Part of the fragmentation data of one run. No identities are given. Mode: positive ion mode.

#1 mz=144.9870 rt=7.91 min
mz,intensity
85.0398,96
103.9573,84
104.0453,105
121.9434,93
121.9666,999
122.9730,90
123.9674,59
131.9619,127

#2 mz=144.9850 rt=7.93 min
mz,intensity
85.0387,83
103.9524,32
113.0045,69
121.8999,44
121.9430,81
121.9680,999
131.9622,164
144.9818,351

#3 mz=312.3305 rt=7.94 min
mz,intensity
149.0620,616
153.0494,48
155.0164,39
159.1237,46
168.0434,48
169.0340,39
175.0359,85
195.0158,62
228.0990,58
230.1333,60
242.8422,62
256.1575,48
264.9895,65
270.2793,281
310.3130,74
312.3291,999

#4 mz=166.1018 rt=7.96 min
mz,intensity
84.0409,17
84.0647,12
85.0402,15
107.0617,18
108.0437,20
123.0737,18
124.0882,578
125.0444,14
125.0893,114
126.0874,19
136.9620,15
149.0723,12
150.0566,22
151.0144,43
166.0996,999

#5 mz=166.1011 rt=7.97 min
mz,intensity
81.0479,27
83.0478,28
85.0419,22
108.0506,31
109.0042,36
124.0612,33
124.0878,699
125.0646,27
125.0877,53
126.0700,29
137.1106,24
148.0919,60
149.0868,23
149.9325,22
150.0672,55
166.1007,999

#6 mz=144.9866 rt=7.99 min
mz,intensity
85.0194,93
85.0417,300
93.9604,55
103.0503,85
104.0463,161
121.9657,999
123.9675,115
131.9583,120
144.9836,418

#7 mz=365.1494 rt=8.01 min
mz,intensity
109.1042,182
149.1337,165
158.9714,999
162.9742,173
163.0759,239
163.8589,330
172.0550,198
203.0232,132
214.8804,289
236.9974,206
253.0759,215
281.1425,190

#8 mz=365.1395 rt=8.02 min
mz,intensity
82.9434,33
90.9807,54
97.0678,24
123.0446,28
137.0631,30
138.0515,30
152.0106,26
163.0009,24
192.1229,42
193.0377,28
226.9557,169
237.1108,21
252.0837,30
252.8857,24
329.1937,33
347.1902,21
363.2283,34
365.1416,999

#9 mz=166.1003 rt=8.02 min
mz,intensity
81.0447,65
84.0467,32
85.0420,42
108.0623,60
109.0043,25
116.9722,22
124.0879,759
125.0851,111
148.0927,36
151.0157,32
157.1260,45
166.0992,999

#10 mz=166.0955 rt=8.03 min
mz,intensity
107.0548,47
107.0651,84
124.0885,999
125.0927,289
126.1287,74
148.0869,185
150.0685,81
151.0161,62
151.0788,54

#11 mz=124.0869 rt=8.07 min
mz,intensity
83.0477,6
83.0628,19
116.9731,7
124.0889,999

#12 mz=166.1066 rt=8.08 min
mz,intensity
107.0630,26
122.0888,60
123.0961,55
124.0881,999
125.0863,90
147.1188,37
148.0898,76
150.0664,40
151.0154,42

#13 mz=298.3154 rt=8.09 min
mz,intensity
173.0778,72
183.1410,89
203.9041,65
214.9613,55
219.1023,76
298.3164,999

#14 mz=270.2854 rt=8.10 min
mz,intensity
83.0814,50
137.0980,41
147.0935,56
148.0947,50
151.1083,37
152.0448,50
203.0589,46
213.1178,35
230.1426,124
254.1388,48
268.1726,39
270.2829,999

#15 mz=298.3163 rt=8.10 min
mz,intensity
85.0274,25
85.1059,25
87.9924,33
88.0761,33
109.1033,35
158.9676,42
172.0815,24
184.8963,105
185.8908,58
202.9035,21
215.0794,22
242.1229,26
252.9675,18
253.1972,35
256.1674,21
257.2562,22
258.2767,36
259.2931,27
295.2341,25
296.3000,30
298.3159,999

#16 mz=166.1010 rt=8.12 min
mz,intensity
84.0462,27
94.0314,29
107.0631,21
123.0655,36
123.0972,36
124.0896,950
125.0731,149
138.9938,38
143.9989,36
147.0307,27
148.0911,60
149.0740,33
151.0004,34
166.1007,999

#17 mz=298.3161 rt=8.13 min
mz,intensity
77.0104,61
80.9481,45
85.1020,41
103.0329,61
115.1141,65
121.0782,51
125.0938,51
175.0627,63
184.8917,136
185.8929,45
238.0170,43
252.8816,87
255.1079,57
255.1495,41
256.1243,45
262.2007,77
269.9031,32
279.2335,41
283.1267,32
298.3157,999

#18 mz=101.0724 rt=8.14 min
mz,intensity
83.0847,44
101.0713,999

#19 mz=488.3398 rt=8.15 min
mz,intensity
98.9862,73
133.0894,58
152.9067,81
166.0967,83
175.1051,71
184.8813,86
188.1081,116
199.1303,81
213.1085,71
216.9284,76
226.9584,99
242.8524,81
254.1450,76
276.1554,81
277.1648,81
337.1100,73
351.2050,159
445.2838,83
477.3363,154
481.2617,66
485.2702,73
488.3456,999

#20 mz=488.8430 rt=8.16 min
mz,intensity
85.1022,181
89.0625,339
103.9935,141
120.9861,124
133.0844,384
144.0781,220
166.0976,214
172.1021,141
177.1180,124
188.1078,214
210.1438,130
216.9197,124
289.1288,147
314.2770,130
335.1990,141
352.1932,141
358.9789,147
441.2519,135
477.8624,152
481.2794,169
486.3832,192
488.8427,999

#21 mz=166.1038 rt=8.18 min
mz,intensity
81.0414,18
82.0250,23
84.0443,60
85.0418,36
107.0619,79
108.0090,33
123.0941,29
124.0643,28
124.0888,831
124.1573,34
125.0702,86
125.0938,42
126.0700,31
142.9735,22
148.0854,24
150.0719,29
166.1007,999

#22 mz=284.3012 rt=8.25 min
mz,intensity
83.0858,67
97.1036,53
124.0466,55
147.0920,60
153.0941,65
186.1917,79
199.0965,41
209.1807,53
216.8694,57
216.9383,65
227.1326,41
236.8946,76
243.0460,60
243.8895,62
247.8631,62
264.7068,74
266.2761,41
284.3021,999

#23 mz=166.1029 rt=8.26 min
mz,intensity
81.0403,27
84.0452,18
94.0697,17
122.0887,15
124.0871,674
125.0718,47
125.0854,57
125.1089,18
126.0860,17
148.0876,84
150.0707,31
150.9861,21
166.1011,999

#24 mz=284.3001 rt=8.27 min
mz,intensity
84.0807,22
85.1023,27
89.0651,47
104.0513,39
111.1162,46
148.9336,30
184.8995,23
195.9736,27
216.9262,19
220.8709,29
240.0573,29
247.2426,20
261.8973,21
270.2442,18
277.9564,18
280.1869,29
281.6931,29
284.3003,999

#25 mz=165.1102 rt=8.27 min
mz,intensity
81.0414,58
83.0622,39
106.0677,71
107.0599,111
123.0952,92
124.0896,999
125.0588,32
136.9708,53
148.0860,69
149.0946,42

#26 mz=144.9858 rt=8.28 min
mz,intensity
85.0408,105
103.9520,35
104.0456,118
105.8748,24
117.9614,24
121.8675,37
121.9679,999
122.0527,25
123.9651,58
123.9916,58
130.0304,37
131.9625,152
138.8831,28
144.9831,350

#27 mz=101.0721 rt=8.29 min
mz,intensity
100.0999,42
100.1191,121
101.0725,999

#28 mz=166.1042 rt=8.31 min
mz,intensity
81.0379,31
82.0842,26
83.0649,24
84.0447,43
108.0039,20
111.0908,25
122.0883,24
124.0898,999
125.0871,142
126.0749,24
147.0904,28
148.0892,140
150.9901,29

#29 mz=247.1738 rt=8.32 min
mz,intensity
116.9757,55
124.0911,999
125.0899,166
143.9644,70
148.0891,202
151.0127,55
160.0889,44
163.0964,61
188.1268,44
189.1163,88
202.1243,48
206.0551,70
206.1451,50
230.1405,35
237.0732,83
247.1718,151

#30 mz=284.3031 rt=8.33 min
mz,intensity
90.9784,80
123.0824,59
136.0725,68
140.1543,37
187.1236,56
195.1665,51
199.0909,42
216.9272,84
217.0576,47
228.1317,47
233.9064,61
237.1465,63
261.8944,68
266.2715,87
267.2984,44
275.9091,44
282.1750,61
284.2998,999

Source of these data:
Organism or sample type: Homo sapiens
Mass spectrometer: impact
Sample: extract: ethanol-water (9:1); time: day 24; clinical group: healthy; method: C18 reverse phase, ESI positive, Maxis Impact HD; material: feces
Project: Malawi Legume Study
Tags: Stool, metabolomics
